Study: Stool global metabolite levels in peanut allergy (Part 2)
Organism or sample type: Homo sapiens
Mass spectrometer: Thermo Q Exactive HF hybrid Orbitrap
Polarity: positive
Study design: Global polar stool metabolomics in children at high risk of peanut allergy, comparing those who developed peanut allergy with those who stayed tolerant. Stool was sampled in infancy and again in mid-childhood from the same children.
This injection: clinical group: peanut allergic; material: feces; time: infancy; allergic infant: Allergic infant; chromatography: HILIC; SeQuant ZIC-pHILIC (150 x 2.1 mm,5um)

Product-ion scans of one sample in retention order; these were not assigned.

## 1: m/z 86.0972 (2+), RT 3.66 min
**MINOR, below 8%** 51.3551 / 58.0662 / 64.4078 / 66.3118 / 71.6869 / 74.7540 / 77.9305 / 78.0377 / 78.0482 / 78.0531 / 78.1318 / 78.1941 / 78.2016 / 89.3827 / 93.6213 / 93.6971 / 96.2127 / 98.2196 / 98.2409 / 103.3958
**MODERATE, 8-33%** 69.0708
**MAJOR, above 33% of base peak** 86.0971

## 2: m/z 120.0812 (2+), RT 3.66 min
**MINOR, below 8%** 54.1234 / 70.6907 / 71.5578 / 77.7461 / 77.7880 / 77.7932 / 77.8121 / 77.8660 / 77.8707 / 77.9124 / 77.9178 / 77.9305 / 77.9399 / 77.9453 / 77.9799 / 81.3047 / 81.3676 / 81.4173 / 85.1058 / 85.1646 / 85.2098 / 89.1701 / 89.2184 / 91.0548 / 93.0703 / 93.4716 / 95.0498 / 105.0450 / 107.8715 / 111.8356 / 114.1391 / 121.7735 / 131.3255 / 134.6317
**MAJOR, above 33% of base peak** 103.0549 / 120.0812

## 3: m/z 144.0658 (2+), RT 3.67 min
**MINOR, below 8%** 56.0503 / 65.0394 / 72.0036 / 72.0453 / 86.0607 / 99.0269 / 112.0219 / 114.0375 / 115.0548 / 116.0707 / 117.0706
**MAJOR, above 33% of base peak** 84.0451 / 113.0298 / 126.0374

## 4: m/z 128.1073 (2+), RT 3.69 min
**MINOR, below 8%** 60.0453 / 61.0881 / 71.9502 / 72.0456 / 72.0816 / 75.0473 / 78.2259 / 78.2302 / 78.2790 / 78.3108 / 78.3487 / 78.3573 / 81.7188 / 81.7982 / 81.8742 / 81.8819 / 81.9129 / 82.0660 / 85.5548 / 85.6280 / 85.6338 / 85.6431 / 85.6502 / 86.3563 / 89.5214 / 89.6600 / 89.7421 / 93.8356 / 93.9843 / 94.0204 / 108.8706 / 114.8315 / 121.7721
**MODERATE, 8-33%** 69.0709 / 128.1072
**MAJOR, above 33% of base peak** 86.0972

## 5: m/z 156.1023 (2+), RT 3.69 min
**MINOR, below 8%** 69.0708 / 72.0816 / 110.0603 / 126.0918
**MODERATE, 8-33%** 58.0660 / 128.1072 / 138.0914 / 156.1021
**MAJOR, above 33% of base peak** 86.0971

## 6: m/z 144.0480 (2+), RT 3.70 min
**MINOR, below 8%** 56.0504 / 65.0394 / 86.0607 / 99.0268 / 112.0219 / 114.0378 / 116.0709 / 117.0701
**MODERATE, 8-33%** 84.0451 / 113.0298 / 126.0375
**MAJOR, above 33% of base peak** 144.0480

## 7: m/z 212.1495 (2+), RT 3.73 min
**MINOR, below 8%** 59.0499 / 86.3591 / 124.0759 / 151.0954 / 168.0700
**MODERATE, 8-33%** 58.0660 / 72.0817 / 88.0762 / 90.0919 / 123.0108 / 177.1124
**MAJOR, above 33% of base peak** 89.0604 / 133.0862 / 195.1229

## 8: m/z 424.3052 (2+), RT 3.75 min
**MINOR, below 8%** 55.0551 / 67.0551 / 79.0551 / 81.0707 / 91.0551 / 93.0706 / 95.0863 / 107.0866 / 119.0860 / 129.0700 / 131.0860 / 133.1020 / 142.0780 / 143.0859 / 145.1019 / 167.0862 / 169.1020 / 171.1167 / 181.1020 / 183.1172 / 185.1324 / 195.1167 / 209.1324 / 245.1536 / 253.1599 / 317.2275
**MODERATE, 8-33%** 105.0703 / 155.0856 / 157.1012 / 271.1697 / 335.2374 / 407.2801
**MAJOR, above 33% of base peak** 353.2479 / 371.2585 / 389.2690 / 424.3064

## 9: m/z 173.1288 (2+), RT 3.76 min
**MINOR, below 8%** 55.0552 / 60.0453 / 72.0452 / 86.0972 / 113.1077 / 132.1020 / 155.1184
**MAJOR, above 33% of base peak** 72.0816 / 114.0918 / 131.1182 / 173.1287

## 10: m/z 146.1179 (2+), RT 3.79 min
**MINOR, below 8%** 54.1204 / 64.4085 / 69.5083 / 75.5212 / 75.5471 / 77.9345 / 78.7021 / 78.7178 / 78.7265 / 78.7317 / 78.7848 / 78.7910 / 78.8673 / 78.8907 / 85.9879 / 86.0164 / 86.1736 / 87.0806 / 89.0799 / 90.1487 / 90.2338 / 90.2907 / 107.8662 / 117.0581 / 153.2976
**MODERATE, 8-33%** 69.0708 / 72.0454 / 78.8392 / 104.1076 / 128.0335 / 146.1181
**MAJOR, above 33% of base peak** 86.0969 / 91.0552 / 115.0256 / 118.0654 / 128.1072

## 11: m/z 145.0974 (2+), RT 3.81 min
**MINOR, below 8%** 58.0298 / 62.9300 / 63.1498 / 70.0294 / 74.7803 / 77.7727 / 77.7781 / 77.8125 / 85.0491 / 121.9664 / 127.0954 / 131.6477 / 145.0970 / 153.5506
**MODERATE, 8-33%** 70.0660 / 114.0334 / 127.0411
**MAJOR, above 33% of base peak** 88.0763

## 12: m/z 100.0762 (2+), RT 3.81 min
**MINOR, below 8%** 55.0551 / 70.0660 / 72.0816 / 82.0658 / 83.0862
**MODERATE, 8-33%** 56.0504
**MAJOR, above 33% of base peak** 100.0763

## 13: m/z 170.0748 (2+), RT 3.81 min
**MINOR, below 8%** 54.0347 / 55.0425 / 108.0559 / 124.0870
**MODERATE, 8-33%** 81.0455 / 82.0533 / 122.0716
**MAJOR, above 33% of base peak** 123.0794 / 170.0749

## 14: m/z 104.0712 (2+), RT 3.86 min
**MODERATE, 8-33%** 61.0115 / 63.5027 / 69.0006 / 70.6822 / 77.9265 / 78.1581 / 78.2368 / 78.3212 / 78.3771 / 85.4543 / 85.5436 / 85.6755 / 86.0609 / 86.3450 / 87.0450 / 89.5712 / 89.6352 / 89.7036 / 93.9951 / 96.2046 / 98.6420
**MAJOR, above 33% of base peak** 58.0660 / 104.0712

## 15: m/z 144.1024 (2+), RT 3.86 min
**MINOR, below 8%** 65.0395 / 85.0111 / 98.0605 / 98.0971 / 99.0269 / 112.0220 / 114.0376 / 117.0701
**MODERATE, 8-33%** 84.0452 / 126.0916 / 144.1017
**MAJOR, above 33% of base peak** 113.0298 / 126.0375

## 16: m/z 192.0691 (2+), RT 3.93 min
**MINOR, below 8%** 68.0504 / 70.6884 / 74.0246 / 75.0273 / 77.9342 / 78.6329 / 78.6801 / 78.6849 / 78.6984 / 78.7235 / 78.7543 / 82.1749 / 82.1830 / 82.2123 / 82.2445 / 82.2496 / 85.9631 / 86.0453 / 87.0270 / 89.9950 / 90.0453 / 94.4386 / 102.0555 / 109.4657 / 174.0587 / 174.1498 / 192.0672 / 210.1040
**MODERATE, 8-33%** 133.0320
**MAJOR, above 33% of base peak** 56.0504 / 61.0115 / 98.0607 / 104.0534 / 144.0657 / 146.0637 / 150.0585

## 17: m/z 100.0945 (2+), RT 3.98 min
**MINOR, below 8%** 57.0708
**MODERATE, 8-33%** 55.0552 / 72.0817 / 82.0659
**MAJOR, above 33% of base peak** 56.0504

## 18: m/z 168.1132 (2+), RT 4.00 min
**MINOR, below 8%** 57.0344 / 68.0503 / 83.0611 / 89.0602 / 109.0764 / 151.0962
**MODERATE, 8-33%** 112.0874 / 150.1028
**MAJOR, above 33% of base peak** 95.0610 / 168.1134

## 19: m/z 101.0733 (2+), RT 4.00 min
**MODERATE, 8-33%** 56.0586 / 73.0849
**MAJOR, above 33% of base peak** 56.0504 / 57.0538 / 83.0692

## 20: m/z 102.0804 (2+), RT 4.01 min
**MINOR, below 8%** 55.0552 / 57.0538 / 58.0571 / 72.0817 / 77.9396 / 81.4784 / 82.0660 / 84.0726
**MODERATE, 8-33%** 56.0504
**MAJOR, above 33% of base peak** 102.0812

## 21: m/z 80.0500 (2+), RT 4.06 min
**MINOR, below 8%** 53.0395
**MAJOR, above 33% of base peak** 80.0503

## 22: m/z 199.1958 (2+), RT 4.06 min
**MINOR, below 8%** 56.0504 / 82.0657
**MAJOR, above 33% of base peak** 100.0763

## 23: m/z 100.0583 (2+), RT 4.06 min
**MODERATE, 8-33%** 55.0552 / 72.0815 / 82.0659
**MAJOR, above 33% of base peak** 56.0504

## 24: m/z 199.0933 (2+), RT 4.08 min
**MINOR, below 8%** 56.0503 / 82.0658
**MAJOR, above 33% of base peak** 100.0763

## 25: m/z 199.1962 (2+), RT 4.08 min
**MINOR, below 8%** 56.0504 / 82.0659
**MAJOR, above 33% of base peak** 100.0763

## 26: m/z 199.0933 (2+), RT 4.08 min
**MINOR, below 8%** 56.0504 / 82.0657
**MAJOR, above 33% of base peak** 100.0763

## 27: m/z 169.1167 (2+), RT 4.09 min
**MINOR, below 8%** 57.0345 / 58.0378 / 68.0502 / 69.0537 / 83.0613 / 84.0646 / 96.2226 / 123.0918 / 131.0314 / 152.1002 / 152.8350
**MODERATE, 8-33%** 96.0580 / 112.0874 / 113.0910 / 151.1062
**MAJOR, above 33% of base peak** 95.0610 / 96.0643 / 169.1168

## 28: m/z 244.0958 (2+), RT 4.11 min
**MINOR, below 8%** 95.0497 / 96.2252 / 105.0453 / 105.0707 / 107.0497 / 149.0597
**MODERATE, 8-33%** 79.0550 / 96.0450 / 103.0547 / 131.0493
**MAJOR, above 33% of base peak** 244.0970

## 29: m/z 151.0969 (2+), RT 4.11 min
**MINOR, below 8%** 55.4328 / 77.4868 / 77.7631 / 77.8783 / 77.9431 / 78.0040 / 85.1670 / 88.8046 / 93.1117 / 95.0613 / 96.2233 / 99.6297 / 107.8782 / 107.9664 / 108.2932 / 109.0113 / 109.0766 / 133.0865 / 143.1507
**MODERATE, 8-33%** 96.0646
**MAJOR, above 33% of base peak** 89.0604

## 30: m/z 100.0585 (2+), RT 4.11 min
**MODERATE, 8-33%** 55.0551 / 72.0816 / 82.0659
**MAJOR, above 33% of base peak** 56.0504
